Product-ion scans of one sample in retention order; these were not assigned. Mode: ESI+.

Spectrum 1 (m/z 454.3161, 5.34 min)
{98.983, 6} / {155.010, 23} / {239.239, 7} / {257.248, 11} / {282.279, 8} / {313.273, 100} / {314.278, 20}

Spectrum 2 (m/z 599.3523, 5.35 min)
{98.984, 7} / {155.012, 23} / {265.252, 9} / {339.290, 100} / {340.294, 25} / {341.295, 5}

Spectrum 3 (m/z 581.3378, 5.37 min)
{93.069, 5} / {95.084, 5} / {97.101, 5} / {98.983, 16} / {109.031, 6} / {121.098, 5} / {123.117, 8} / {135.119, 7} / {149.134, 6} / {151.146, 7} / {152.075, 4} / {155.012, 100} / {188.069, 5} / {192.080, 5} / {243.024, 4} / {247.244, 7} / {265.253, 21} / {317.068, 5} / {339.290, 33} / {340.300, 9}

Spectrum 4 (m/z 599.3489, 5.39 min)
{98.984, 7} / {155.011, 15} / {265.254, 6} / {339.290, 100} / {340.293, 27}

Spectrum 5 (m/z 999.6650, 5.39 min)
{145.101, 9} / {161.130, 12} / {173.134, 14} / {175.149, 19} / {177.165, 9} / {185.132, 12} / {187.148, 44} / {189.164, 19} / {191.143, 21} / {191.180, 31} / {199.150, 11} / {201.164, 52} / {203.143, 13} / {203.181, 29} / {221.154, 11} / {235.133, 63} / {236.137, 10} / {247.170, 17} / {391.299, 36} / {392.301, 14} / {393.318, 12} / {409.309, 21} / {411.327, 9} / {419.296, 18} / {435.292, 25} / {437.305, 100} / {438.309, 36} / {439.320, 19} / {451.283, 12} / {453.301, 29} / {455.316, 28} / {456.320, 11} / {457.331, 11} / {465.300, 10} / {481.296, 39} / {482.298, 10}

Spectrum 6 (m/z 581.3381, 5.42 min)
{98.984, 18} / {109.104, 9} / {121.100, 6} / {135.118, 16} / {147.120, 4} / {149.131, 4} / {154.054, 5} / {155.012, 100} / {156.014, 4} / {159.117, 4} / {160.117, 5} / {165.088, 7} / {173.020, 5} / {177.166, 4} / {179.047, 5} / {183.107, 6} / {187.142, 7} / {201.168, 5} / {203.140, 4} / {205.121, 7} / {205.206, 8} / {240.097, 4} / {247.243, 10} / {265.254, 29} / {267.261, 5} / {317.060, 5} / {339.289, 22} / {340.293, 10} / {353.263, 9} / {459.225, 4} / {461.248, 9} / {559.308, 5}

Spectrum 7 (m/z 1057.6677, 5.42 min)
{155.070, 95} / {159.072, 52} / {161.135, 59} / {173.135, 86} / {181.084, 39} / {299.141, 42} / {339.285, 88} / {423.282, 84} / {439.317, 45} / {454.300, 43} / {455.316, 64} / {541.313, 100} / {612.292, 38} / {934.587, 55} / {981.593, 39} / {1056.155, 39}

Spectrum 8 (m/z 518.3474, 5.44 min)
{86.093, 5} / {104.106, 24} / {146.983, 23} / {180.066, 7} / {184.073, 100} / {185.074, 5} / {258.115, 5} / {313.276, 18} / {314.276, 4} / {459.253, 8} / {460.251, 4} / {518.343, 6}

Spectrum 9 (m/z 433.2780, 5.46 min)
{103.056, 12} / {105.071, 19} / {109.101, 13} / {135.078, 13} / {139.072, 11} / {141.067, 12} / {161.133, 20} / {165.092, 46} / {171.117, 27} / {173.136, 18} / {175.115, 21} / {184.064, 14} / {190.167, 11} / {191.112, 11} / {191.142, 13} / {193.120, 15} / {211.142, 12} / {213.166, 21} / {253.199, 11} / {255.215, 20} / {271.201, 13} / {273.224, 16} / {274.226, 11} / {277.214, 12} / {283.243, 12} / {331.224, 100} / {332.223, 34} / {333.229, 11} / {355.185, 11} / {355.226, 75} / {356.228, 13} / {373.234, 74} / {374.240, 31} / {397.302, 21} / {415.331, 13} / {431.238, 13}

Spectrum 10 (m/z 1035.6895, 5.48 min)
{149.130, 10} / {155.070, 16} / {171.118, 13} / {173.133, 13} / {175.153, 12} / {185.132, 15} / {187.150, 37} / {189.167, 21} / {191.141, 11} / {191.181, 40} / {201.164, 32} / {203.180, 27} / {205.156, 12} / {213.161, 11} / {219.137, 12} / {235.132, 21} / {245.151, 14} / {247.173, 11} / {249.145, 23} / {259.164, 12} / {373.288, 13} / {391.303, 44} / {409.321, 25} / {410.315, 15} / {419.292, 25} / {435.285, 27} / {437.305, 100} / {438.301, 14} / {439.319, 11} / {453.300, 16} / {455.315, 63} / {456.318, 34} / {465.296, 19} / {473.328, 22} / {481.292, 14} / {499.304, 35}

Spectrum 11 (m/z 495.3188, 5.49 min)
{124.997, 4} / {144.083, 7} / {165.089, 7} / {184.073, 100} / {185.078, 6} / {313.272, 5} / {375.251, 8} / {435.276, 12} / {436.273, 5}

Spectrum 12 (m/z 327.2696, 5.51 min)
{77.036, 7} / {81.068, 18} / {82.074, 7} / {83.045, 6} / {91.055, 49} / {93.068, 76} / {94.077, 8} / {95.055, 6} / {95.086, 100} / {96.087, 12} / {97.065, 10} / {105.071, 30} / {107.085, 63} / {108.088, 6} / {109.066, 9} / {109.101, 86} / {110.099, 6} / {119.086, 19} / {121.101, 39} / {122.103, 13} / {123.082, 8} / {123.118, 19} / {131.083, 7} / {133.100, 19} / {135.116, 73} / {147.077, 5} / {149.105, 6} / {149.130, 23} / {161.132, 14} / {208.208, 29} / {221.090, 5}

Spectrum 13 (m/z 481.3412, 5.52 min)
{95.084, 6} / {109.103, 8} / {137.096, 10} / {149.099, 10} / {165.091, 100} / {166.096, 15} / {181.050, 7} / {187.150, 11} / {203.141, 6} / {205.122, 12} / {218.078, 7} / {259.077, 6} / {301.217, 7} / {313.265, 8} / {418.209, 6} / {419.255, 7} / {421.292, 45} / {422.302, 14} / {479.298, 20} / {479.340, 6}

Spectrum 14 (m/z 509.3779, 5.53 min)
{95.084, 14} / {98.976, 44} / {100.074, 13} / {105.067, 9} / {109.103, 23} / {116.986, 18} / {119.086, 8} / {121.101, 7} / {134.995, 14} / {135.119, 17} / {149.129, 14} / {159.116, 9} / {165.091, 9} / {171.102, 12} / {177.009, 30} / {192.046, 37} / {193.050, 9} / {195.020, 22} / {201.165, 10} / {287.170, 14} / {305.181, 72} / {306.182, 23} / {307.148, 11} / {307.172, 9} / {316.727, 7} / {323.189, 44} / {325.173, 16} / {328.189, 9} / {341.203, 8} / {365.202, 100} / {366.207, 33} / {383.206, 10} / {425.220, 17} / {488.415, 12} / {489.426, 10} / {507.287, 10}

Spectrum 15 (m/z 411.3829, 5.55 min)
{95.088, 6} / {98.974, 10} / {105.067, 4} / {121.098, 6} / {123.115, 4} / {133.104, 10} / {134.995, 5} / {142.080, 5} / {147.116, 6} / {149.097, 100} / {150.099, 17} / {151.108, 4} / {153.005, 5} / {155.008, 4} / {165.093, 5} / {165.129, 4} / {174.105, 10} / {175.112, 39} / {176.118, 4} / {187.111, 10} / {187.150, 7} / {188.119, 6} / {189.128, 59} / {190.135, 8} / {190.965, 10} / {191.140, 6} / {191.180, 4} / {193.123, 9} / {203.147, 12} / {204.147, 4} / {219.139, 6} / {228.980, 10} / {232.141, 4} / {305.177, 6} / {307.152, 5} / {315.239, 4}

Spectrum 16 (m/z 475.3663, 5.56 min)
{119.085, 5} / {120.963, 8} / {144.081, 8} / {157.111, 5} / {160.045, 4} / {161.128, 6} / {165.091, 100} / {166.096, 9} / {178.050, 21} / {179.055, 7} / {190.962, 7} / {195.003, 27} / {196.062, 29} / {197.064, 6} / {228.984, 4} / {246.987, 4} / {308.952, 5} / {313.272, 53} / {314.279, 8} / {353.267, 6} / {364.977, 6} / {415.222, 16} / {433.184, 7} / {433.233, 95} / {434.234, 15} / {449.199, 12}

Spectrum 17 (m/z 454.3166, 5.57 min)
{282.280, 18} / {283.283, 4} / {313.274, 100} / {314.278, 18}

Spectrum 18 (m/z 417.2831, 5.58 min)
{93.070, 6} / {107.085, 7} / {109.099, 6} / {110.066, 6} / {113.057, 9} / {125.021, 25} / {133.101, 6} / {147.120, 7} / {151.079, 6} / {161.104, 5} / {161.129, 13} / {165.090, 11} / {175.112, 6} / {187.154, 5} / {188.924, 7} / {203.121, 7} / {206.135, 7} / {212.948, 6} / {213.955, 20} / {241.097, 6} / {254.111, 7} / {256.117, 7} / {269.130, 6} / {271.985, 6} / {273.982, 6} / {282.146, 12} / {296.161, 11} / {297.155, 6} / {313.281, 6} / {315.230, 100} / {316.230, 18} / {325.148, 6} / {339.230, 8} / {357.236, 15} / {359.253, 6} / {399.258, 10}

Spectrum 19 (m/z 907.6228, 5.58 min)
{216.064, 6} / {282.278, 9} / {313.274, 100} / {314.279, 19} / {393.241, 11} / {436.281, 21} / {437.291, 5} / {454.293, 56} / {455.297, 12}

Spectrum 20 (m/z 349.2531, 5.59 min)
{93.071, 32} / {95.088, 27} / {96.088, 17} / {98.976, 98} / {99.973, 34} / {102.971, 19} / {108.982, 15} / {116.985, 100} / {120.979, 17} / {121.103, 15} / {131.002, 15} / {133.102, 25} / {134.998, 69} / {142.989, 17} / {147.117, 22} / {153.004, 63} / {155.006, 21} / {156.998, 35} / {158.016, 19} / {192.107, 28} / {234.169, 15} / {241.062, 15} / {265.157, 30} / {267.146, 30} / {279.162, 16} / {283.173, 35} / {284.172, 22} / {287.171, 27} / {305.180, 38} / {306.182, 24} / {307.156, 29} / {308.165, 20} / {323.192, 35} / {324.196, 50} / {325.166, 25} / {337.187, 15}

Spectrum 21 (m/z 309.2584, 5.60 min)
{77.038, 6} / {79.054, 18} / {81.069, 16} / {91.054, 54} / {92.058, 4} / {93.070, 44} / {94.073, 6} / {95.085, 100} / {96.088, 11} / {97.064, 5} / {105.069, 36} / {107.085, 57} / {108.089, 5} / {109.101, 40} / {119.086, 14} / {121.101, 27} / {123.117, 6} / {131.086, 6} / {133.100, 12} / {135.116, 14} / {147.118, 8} / {149.132, 7}

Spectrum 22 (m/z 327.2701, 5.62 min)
{77.039, 5} / {79.054, 17} / {81.069, 21} / {91.054, 61} / {92.058, 8} / {93.070, 72} / {94.075, 5} / {95.085, 100} / {96.088, 9} / {98.975, 5} / {103.040, 4} / {105.069, 45} / {106.070, 5} / {107.085, 52} / {108.087, 5} / {109.101, 44} / {119.085, 18} / {121.101, 36} / {123.116, 5} / {133.100, 13} / {135.043, 4} / {135.117, 19} / {136.119, 5} / {145.099, 7} / {147.114, 8} / {149.131, 8} / {249.220, 5} / {267.165, 10} / {285.174, 4}

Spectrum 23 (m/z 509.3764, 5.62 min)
{81.069, 7} / {95.086, 22} / {98.974, 48} / {107.084, 18} / {109.102, 7} / {116.987, 20} / {134.995, 31} / {135.115, 9} / {153.009, 20} / {158.996, 13} / {177.007, 23} / {183.104, 14} / {192.110, 30} / {195.020, 8} / {201.116, 12} / {265.147, 19} / {283.156, 28} / {305.178, 47} / {307.158, 100} / {308.167, 17} / {311.188, 9} / {321.178, 9} / {322.177, 7} / {323.190, 46} / {324.197, 7} / {325.168, 67} / {326.172, 9} / {341.199, 15} / {346.226, 31} / {347.190, 28} / {348.195, 12} / {365.200, 56} / {366.202, 14} / {367.203, 9} / {425.221, 53} / {426.223, 9}

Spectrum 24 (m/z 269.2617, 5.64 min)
{78.041, 11} / {79.050, 9} / {81.068, 23} / {91.054, 38} / {92.057, 10} / {93.069, 58} / {95.086, 100} / {97.105, 6} / {105.072, 13} / {107.085, 76} / {109.100, 43} / {110.106, 6} / {121.100, 62} / {124.996, 5} / {130.998, 7} / {132.029, 6} / {133.104, 8} / {135.117, 59} / {136.930, 11} / {137.110, 5} / {137.132, 6} / {180.957, 6} / {184.069, 17} / {190.965, 6} / {216.980, 21} / {233.227, 12} / {251.236, 13}

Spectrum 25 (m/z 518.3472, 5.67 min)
{104.106, 31} / {146.982, 21} / {184.072, 5} / {313.274, 24} / {314.279, 4} / {459.248, 100} / {460.252, 22}

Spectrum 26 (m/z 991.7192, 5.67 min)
{104.106, 12} / {184.073, 27} / {478.329, 6} / {496.340, 100} / {497.343, 24}

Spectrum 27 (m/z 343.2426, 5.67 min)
{91.056, 28} / {132.090, 16} / {154.937, 17} / {167.090, 24} / {184.071, 100} / {185.129, 20} / {195.079, 27} / {216.976, 18} / {223.074, 52} / {240.232, 16} / {298.308, 64} / {299.315, 51} / {325.220, 17}

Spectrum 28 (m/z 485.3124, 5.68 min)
{98.984, 11} / {155.009, 13} / {173.022, 6} / {313.274, 100} / {314.276, 21}

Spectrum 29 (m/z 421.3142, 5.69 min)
{84.080, 20} / {91.055, 12} / {95.085, 21} / {109.063, 9} / {110.070, 11} / {128.070, 36} / {131.086, 11} / {137.099, 8} / {146.080, 89} / {147.121, 10} / {149.095, 17} / {151.076, 27} / {165.091, 84} / {166.096, 20} / {175.113, 10} / {175.149, 11} / {177.091, 27} / {187.153, 9} / {191.109, 29} / {192.115, 9} / {201.163, 9} / {203.108, 13} / {205.125, 12} / {317.240, 10} / {330.274, 14} / {359.247, 9} / {361.278, 16} / {384.297, 9} / {384.333, 26} / {385.323, 12} / {386.344, 41} / {387.349, 9} / {401.352, 20} / {403.369, 47} / {404.370, 15} / {419.277, 100}

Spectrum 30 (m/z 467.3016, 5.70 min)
{98.984, 4} / {149.096, 72} / {150.099, 8} / {155.010, 17} / {174.106, 6} / {175.111, 20} / {187.144, 7} / {189.127, 100} / {190.131, 22} / {203.143, 13} / {313.274, 13}

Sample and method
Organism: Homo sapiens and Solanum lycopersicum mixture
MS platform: maXis
Run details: extract: 70/30 methanol/water, SPE Oasis HLB; material: mixture of human serum (NIST SRM 1950), human fecal extracts and tomato seedling extract; serum percent: 0
Data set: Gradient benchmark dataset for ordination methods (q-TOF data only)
